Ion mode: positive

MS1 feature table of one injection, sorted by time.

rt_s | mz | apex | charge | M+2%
218 | 861.423 | 1.3e4 | 3 | -
218 | 525.051 | 6.8e3 | - | -
218 | 655.813 | 6.1e3 | 2 | -
218 | 312.151 | 4.9e3 | - | -
218 | 709.447 | 4.4e3 | 2 | -
219 | 234.203 | 4.0e3 | - | -
219 | 789.434 | 4.0e3 | - | -
219 | 703.575 | 1.0e4 | 1 | -
219 | 768.423 | 9.6e3 | - | -
219 | 768.253 | 7.3e3 | 2 | -
219 | 371.265 | 7.2e3 | 2 | -
219 | 921.699 | 7.0e3 | 1 | -
219 | 789.184 | 6.0e3 | - | -
219 | 82.014 | 5.5e3 | - | -
219 | 331.204 | 4.3e3 | - | -
219 | 673.578 | 4.0e3 | - | -
219 | 921.908 | 7.6e3 | - | -
219 | 922.103 | 6.8e3 | - | -
219 | 218.151 | 5.1e3 | - | -
219 | 922.302 | 4.6e3 | - | -
219 | 669.373 | 4.0e3 | 3 | -
220 | 493.651 | 4.7e3 | 3 | -
220 | 731.454 | 4.1e3 | 2 | -
221 | 884.881 | 4.1e4 | - | -
221 | 737.237 | 4.0e4 | 3 | -
221 | 737.738 | 2.8e4 | - | -
221 | 884.277 | 1.5e4 | 1 | -
221 | 892.271 | 9.1e3 | - | -
221 | 744.060 | 6.9e3 | - | -
221 | 764.410 | 6.4e3 | - | -
221 | 508.326 | 5.6e3 | 3 | -
221 | 892.669 | 5.1e3 | - | -
221 | 916.889 | 5.0e3 | - | -
221 | 764.242 | 4.9e3 | - | -
221 | 741.067 | 4.4e3 | 3 | -
221 | 637.623 | 4.2e3 | - | -
221 | 889.274 | 4.1e3 | - | -
221 | 747.211 | 4.0e3 | - | -
221 | 509.978 | 3.9e3 | - | -
221 | 884.481 | 3.8e4 | 1 | -
221 | 885.083 | 2.6e4 | - | -
221 | 737.070 | 1.5e4 | 1 | -
221 | 743.726 | 1.1e4 | - | -
221 | 743.558 | 8.8e3 | 3 | -
221 | 892.467 | 7.7e3 | - | -
221 | 917.092 | 7.5e3 | - | -
221 | 892.069 | 6.3e3 | - | -
221 | 740.897 | 4.4e3 | 3 | -
221 | 637.771 | 4.1e3 | - | -
221 | 255.945 | 1.2e4 | - | -
222 | 81.520 | 1.3e4 | - | -
222 | 279.092 | 7.8e3 | - | -
222 | 523.002 | 6.6e3 | 3 | -
222 | 726.642 | 6.9e3 | 2 | -
222 | 524.647 | 4.4e3 | 3 | -
222 | 726.401 | 4.8e3 | 2 | -
223 | 537.676 | 6.4e3 | 3 | -
223 | 273.951 | 4.1e3 | - | -
223 | 168.024 | 4.0e3 | - | -
223 | 539.328 | 4.8e3 | - | -
224 | 814.636 | 6.9e3 | - | -
224 | 814.836 | 6.9e3 | - | -
224 | 815.044 | 5.3e3 | - | -
224 | 112.978 | 1.0e4 | - | -
224 | 552.352 | 7.1e3 | 3 | -
224 | 764.582 | 7.8e3 | 3 | -
224 | 764.749 | 7.0e3 | - | -
224 | 917.293 | 6.9e3 | - | -
224 | 917.497 | 6.4e3 | - | -
224 | 554.003 | 5.4e3 | 3 | -
224 | 917.694 | 4.7e3 | - | -
225 | 185.113 | 5.0e3 | - | -
225 | 337.226 | 4.1e3 | - | -
225 | 273.955 | 4.0e3 | - | -
225 | 568.676 | 5.8e3 | 3 | -
225 | 567.029 | 7.1e3 | 3 | -
225 | 342.136 | 8.3e3 | - | -
225 | 500.205 | 5.4e3 | - | -
225 | 399.770 | 4.4e3 | - | -
226 | 837.451 | 1.0e4 | - | -
226 | 837.655 | 8.6e3 | - | -
226 | 837.254 | 7.9e3 | - | -
226 | 583.354 | 4.9e3 | 3 | -
226 | 756.749 | 8.1e3 | - | -
226 | 907.889 | 7.2e3 | - | -
226 | 581.705 | 6.1e3 | 3 | -
226 | 765.577 | 1.8e4 | - | -
226 | 788.919 | 1.4e4 | - | -
226 | 946.502 | 1.4e4 | - | -
226 | 788.754 | 1.0e4 | 3 | -
226 | 853.657 | 8.2e3 | - | -
226 | 773.166 | 8.0e3 | - | -
226 | 773.414 | 7.8e3 | - | -
226 | 908.096 | 6.0e3 | - | -
226 | 756.580 | 6.0e3 | 3 | -
226 | 933.766 | 6.0e3 | 2 | -
226 | 772.911 | 5.1e3 | 1 | 101
226 | 947.097 | 4.8e3 | - | -
226 | 907.702 | 4.7e3 | - | -
226 | 954.291 | 4.2e3 | - | -
226 | 837.850 | 4.2e3 | - | -
226 | 747.809 | 4.1e3 | - | -
226 | 861.049 | 4.0e3 | - | -
226 | 933.514 | 4.0e3 | 2 | -
226 | 734.399 | 3.9e3 | - | -
227 | 768.240 | 4.1e4 | 1 | -
227 | 768.070 | 3.4e4 | 3 | -
227 | 921.685 | 3.1e4 | 1 | -
227 | 921.885 | 2.9e4 | - | -
227 | 768.569 | 2.8e4 | - | -
227 | 921.484 | 2.3e4 | 1 | -
227 | 922.084 | 2.0e4 | - | -
227 | 658.777 | 1.6e4 | - | -
227 | 918.689 | 1.4e4 | - | -
227 | 767.905 | 1.3e4 | 1 | -
227 | 946.705 | 1.3e4 | - | -
227 | 658.494 | 1.3e4 | - | -
227 | 653.213 | 1.2e4 | - | -
227 | 922.285 | 1.2e4 | - | -
227 | 765.409 | 1.1e4 | 3 | -
227 | 653.357 | 1.0e4 | - | -
227 | 658.919 | 1.0e4 | - | -
227 | 918.287 | 9.7e3 | - | -
227 | 918.886 | 9.7e3 | - | -
227 | 892.997 | 9.4e3 | 2 | -
227 | 789.255 | 9.1e3 | - | -
227 | 747.409 | 9.1e3 | - | -
227 | 853.465 | 9.1e3 | - | -
227 | 929.473 | 8.8e3 | - | -
227 | 946.904 | 8.8e3 | - | -
227 | 921.280 | 8.7e3 | - | -
227 | 893.246 | 8.6e3 | - | -
227 | 853.260 | 8.4e3 | - | -
227 | 929.273 | 8.1e3 | - | -
227 | 653.073 | 8.1e3 | - | -
227 | 747.612 | 7.3e3 | - | -
227 | 926.079 | 7.0e3 | - | -
227 | 774.558 | 6.8e3 | 2 | -
227 | 929.070 | 6.4e3 | 1 | -
227 | 771.897 | 6.2e3 | - | -
227 | 926.278 | 5.9e3 | - | -
227 | 834.424 | 5.8e3 | 1 | -
227 | 774.390 | 5.8e3 | 3 | -
227 | 919.084 | 5.4e3 | - | -
227 | 659.067 | 5.4e3 | - | -
227 | 925.879 | 5.4e3 | - | -
227 | 757.085 | 5.1e3 | - | -
227 | 780.550 | 5.0e3 | 2 | -
227 | 868.226 | 5.0e3 | - | -
227 | 747.009 | 4.9e3 | - | -
227 | 765.240 | 4.7e3 | 1 | -
227 | 926.477 | 4.6e3 | - | -
227 | 788.593 | 4.2e3 | 1 | -
227 | 918.087 | 4.2e3 | - | -
227 | 892.739 | 4.1e3 | - | -
227 | 714.797 | 4.1e3 | - | -
227 | 771.734 | 4.1e3 | 3 | -
227 | 658.638 | 1.6e4 | - | -
227 | 918.497 | 1.4e4 | - | -
227 | 658.924 | 1.1e4 | - | -
227 | 747.215 | 8.3e3 | - | -
227 | 596.377 | 6.2e3 | 3 | -
227 | 919.103 | 5.2e3 | - | -
227 | 598.030 | 4.6e3 | 3 | -
227 | 664.061 | 4.0e3 | - | -
227 | 770.899 | 4.0e3 | - | -
227 | 868.477 | 3.9e3 | - | -
227 | 385.147 | 2.1e4 | 1 | -
227 | 399.774 | 4.7e3 | - | -
227 | 401.116 | 4.0e3 | - | -
228 | 759.571 | 4.6e3 | - | -
228 | 611.055 | 5.8e3 | 3 | -
228 | 835.443 | 5.0e3 | 3 | -
228 | 686.572 | 4.0e3 | - | -
228 | 686.776 | 4.1e3 | - | -
229 | 625.729 | 5.3e3 | 3 | -
229 | 627.375 | 4.0e3 | 3 | -
229 | 204.174 | 5.3e3 | - | -
229 | 126.989 | 4.4e3 | - | -
230 | 844.254 | 2.4e4 | - | -
230 | 844.051 | 2.1e4 | - | -
230 | 844.452 | 2.0e4 | - | -
230 | 843.849 | 9.1e3 | 1 | -
230 | 851.841 | 6.7e3 | - | -
230 | 851.639 | 5.8e3 | - | -
230 | 852.044 | 5.5e3 | - | -
230 | 640.404 | 5.1e3 | 3 | -
230 | 710.042 | 5.0e3 | - | -
230 | 844.651 | 1.2e4 | - | -
230 | 676.795 | 5.5e3 | 2 | -
230 | 709.873 | 4.1e3 | 2 | -
230 | 655.080 | 5.0e3 | 3 | -
230 | 61.008 | 4.6e3 | - | -
230 | 962.120 | 4.8e3 | 3 | -
230 | 974.766 | 4.1e3 | 3 | -
231 | 158.961 | 7.2e3 | - | -
231 | 807.635 | 4.4e3 | - | -
231 | 398.761 | 4.9e3 | - | -
232 | 866.870 | 2.0e4 | - | -
232 | 866.668 | 1.7e4 | - | -
